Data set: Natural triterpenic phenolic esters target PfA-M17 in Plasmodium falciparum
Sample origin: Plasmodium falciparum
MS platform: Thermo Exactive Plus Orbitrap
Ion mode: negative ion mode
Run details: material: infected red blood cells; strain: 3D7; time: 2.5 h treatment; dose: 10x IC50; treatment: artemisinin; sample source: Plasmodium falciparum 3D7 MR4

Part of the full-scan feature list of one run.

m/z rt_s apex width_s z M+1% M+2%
96.969 448 8.2e6 4 - - -
200.097 456 5.3e6 4 - - -
256.159 458 2.0e7 12 1 13 66
89.024 460 6.2e6 2 1 3 -
89.024 461 1.7e7 2 1 1 -
89.024 463 6.3e7 2 1 0 1
200.097 463 7.2e6 11 1 9 70
89.024 464 6.2e7 2 1 0 1
128.035 466 2.8e7 3 1 7 1
87.045 467 4.9e6 11 - - -
128.035 467 3.6e7 3 1 5 1
171.006 468 1.8e7 3 - - -
87.045 468 4.7e6 2 - - -
171.006 470 2.3e7 6 1 0 1
96.969 470 1.0e7 2 - - -
141.016 470 9.0e6 2 - - -
141.016 472 1.3e7 8 - - -
96.969 473 1.0e7 3 - - -
96.969 474 1.1e7 5 - - -
96.969 476 1.0e7 2 - - -
87.045 476 5.3e6 3 - - -
103.040 477 4.4e6 4 - - -
96.969 478 1.2e7 5 - - -
87.045 478 5.9e6 12 - - -
103.040 479 4.5e6 9 - - -
96.969 481 9.1e6 2 - - -
96.969 483 9.2e6 3 - - -
87.045 485 5.6e6 4 - - -
141.016 485 1.4e7 7 - - -
141.016 488 1.3e7 4 - - -
87.045 491 5.5e6 4 - - -
141.016 497 1.4e7 4 - - -
87.045 497 5.8e6 4 - - -
141.016 499 1.6e7 6 - - -
96.969 501 6.1e6 6 - - -
103.040 503 4.7e6 5 - - -
306.075 504 1.9e7 6 1 11 4
87.045 504 6.2e6 7 1 5 -
87.045 506 5.7e6 4 1 6 -
141.016 507 1.7e7 3 - - -
103.040 507 5.0e6 3 - - -
141.016 511 1.9e7 4 - - -
96.969 511 5.4e6 14 - - -
87.045 513 5.8e6 3 - - -
141.016 514 2.0e7 6 1 0 -
87.045 517 5.8e6 4 - - -
96.969 520 4.7e6 3 - - -
103.040 521 5.1e6 3 - - -
141.016 527 2.1e7 16 - - -
103.040 529 5.4e6 5 - - -
87.045 531 6.2e6 2 - - -
87.045 533 6.6e6 3 - - -
103.040 533 5.7e6 4 1 5 -
87.045 534 6.3e6 5 - - -
146.965 540 1.5e7 8 1 0 1
124.983 540 7.7e6 2 - - -
124.983 542 7.7e6 4 - - -
141.016 546 1.5e7 3 - - -
87.045 548 6.7e6 14 - - -
141.016 549 1.9e7 5 - - -
103.040 551 6.1e6 2 - - -
103.040 552 6.4e6 3 - - -
141.016 554 1.8e7 2 - - -
87.045 555 5.8e6 4 - - -
103.040 556 6.3e6 3 - - -
141.016 557 1.9e7 8 - - -
103.040 557 6.7e6 9 - - -
141.016 562 1.5e7 4 - - -
87.045 562 5.9e6 4 - - -
103.040 562 6.5e6 6 - - -
158.118 562 4.4e6 15 - - -
214.180 564 1.2e7 17 - - -
103.040 564 6.2e6 3 - - -
87.045 565 6.3e6 4 - - -
87.045 567 6.8e6 2 - - -
662.099 568 8.8e6 10 1 23 4
103.040 569 6.4e6 5 - - -
141.016 570 1.3e7 10 - - -
214.180 574 2.1e7 9 - - -
214.180 577 2.2e7 4 - - -
141.016 579 1.1e7 2 - - -
214.180 583 2.4e7 5 - - -
214.180 590 2.8e7 7 - - -
141.016 595 8.9e6 2 - - -
214.180 596 2.7e7 7 - - -
214.180 600 2.8e7 2 - - -
214.180 607 3.0e7 9 - - -
141.016 610 1.0e7 3 - - -
215.183 615 5.1e6 45 - - -
141.016 617 1.1e7 3 - - -
215.183 621 5.1e6 7 - - -
214.180 624 4.1e7 14 - - -
141.016 625 1.1e7 11 - - -
215.183 630 5.9e6 8 - - -
214.180 632 4.9e7 9 - - -
215.183 634 6.3e6 5 - - -
215.183 639 6.7e6 5 - - -
215.183 643 7.0e6 4 - - -
214.180 651 5.9e7 16 1 13 -
141.016 652 1.2e7 15 - - -
276.197 652 4.5e6 32 - - -
214.180 658 5.9e7 22 1 13 1
141.016 658 1.3e7 9 - - -
296.183 658 5.2e6 79 1 16 1
218.138 671 4.4e6 6 - - -
347.038 674 5.5e6 6 1 12 1
218.139 678 5.1e6 8 - - -
173.081 686 1.1e7 18 - - -
218.139 686 5.9e6 8 - - -
177.076 686 5.2e6 38 - - -
172.097 686 5.0e6 22 - - -
141.016 687 1.0e7 3 - - -
214.180 689 2.2e7 27 - - -
218.139 689 6.1e6 4 - - -
141.016 693 1.1e7 10 - - -
218.139 693 6.2e6 3 - - -
233.102 693 2.7e7 60 1 11 1
173.081 700 1.3e7 28 - - -
317.056 700 9.0e6 8 1 9 5
141.016 703 9.8e6 34 - - -
169.047 703 5.1e6 16 - - -
218.139 711 7.0e6 22 - - -
200.165 711 4.3e6 9 1 13 -
169.048 712 1.0e7 9 - - -
158.118 715 4.3e6 3 - - -
169.048 717 1.4e7 5 - - -
173.081 719 1.3e7 17 1 9 -
214.180 722 1.9e7 12 - - -
169.047 722 1.8e7 5 - - -
172.097 722 6.7e6 55 1 9 -
169.047 724 1.8e7 10 - - -
261.037 728 6.6e6 5 1 7 2
158.118 728 5.1e6 15 - - -
177.076 730 6.2e6 20 1 7 -
214.180 732 1.6e7 8 - - -
197.079 733 4.8e6 22 - - -
214.180 740 1.5e7 2 1 13 -
218.139 741 7.4e6 18 - - -
117.019 743 2.6e7 4 1 6 1
169.047 743 1.7e7 4 - - -
172.097 743 6.7e6 4 - - -
173.081 743 6.0e6 4 - - -
158.118 743 4.7e6 4 - - -
117.019 744 3.1e7 4 1 5 1
117.019 746 1.4e7 2 - - -
158.118 748 5.0e6 5 - - -
172.097 750 7.3e6 32 1 9 -
169.047 753 1.8e7 14 1 7 -
197.079 753 5.4e6 26 - - -
173.081 756 9.1e6 30 - - -
214.180 763 2.2e7 47 1 13 -
191.092 767 5.0e7 17 1 0 1
192.095 768 4.5e6 20 1 4 -
228.196 775 1.7e7 10 - - -
173.081 778 5.9e6 11 - - -
175.035 780 3.1e7 6 1 6 1
132.030 780 6.6e6 5 1 5 -
228.196 781 1.8e7 5 - - -
228.196 783 2.0e7 2 1 14 -
169.047 783 7.1e6 2 - - -
228.196 785 2.1e7 6 1 14 1
244.154 785 4.9e6 38 - - -
611.142 789 2.0e7 6 1 23 8
133.014 789 1.5e7 2 - - -
305.067 790 1.2e7 6 2 24 -
133.014 791 5.5e7 3 - - -
191.092 791 7.9e6 2 - - -
115.003 792 5.1e6 5 1 5 -
133.014 793 6.0e7 4 1 4 1
147.029 795 1.4e7 3 1 5 1
173.081 796 5.3e6 5 - - -
147.029 797 1.4e7 3 1 5 1
191.092 797 1.3e7 5 - - -
232.154 797 6.4e6 4 - - -
233.102 798 5.6e6 18 - - -
288.217 798 5.7e6 18 1 17 -
244.154 798 4.6e6 14 - - -
160.024 802 9.1e6 9 1 6 -
169.047 802 7.2e6 22 - - -
191.092 806 8.3e7 6 1 9 1
261.072 807 8.3e6 6 1 10 1
344.279 808 8.3e6 9 1 20 2
191.092 808 9.2e7 5 - - -
230.175 809 5.6e6 14 1 13 -
143.071 809 4.4e6 7 1 9 -
161.081 811 5.8e6 12 1 8 -
232.154 811 1.2e7 14 - - -
233.102 813 4.8e6 5 - - -
228.196 813 4.8e6 12 - - -
145.013 813 4.6e6 2 - - -
232.154 816 1.2e7 5 - - -
565.045 816 1.2e7 6 1 17 4
145.013 816 8.8e6 5 1 6 1
232.154 817 1.2e7 3 - - -
233.102 821 4.6e6 7 - - -
173.081 821 1.2e7 5 1 9 1
214.180 821 1.1e7 35 - - -
158.118 822 5.0e6 73 - - -
191.091 823 1.9e7 12 - - -
275.016 823 5.2e6 3 1 8 2
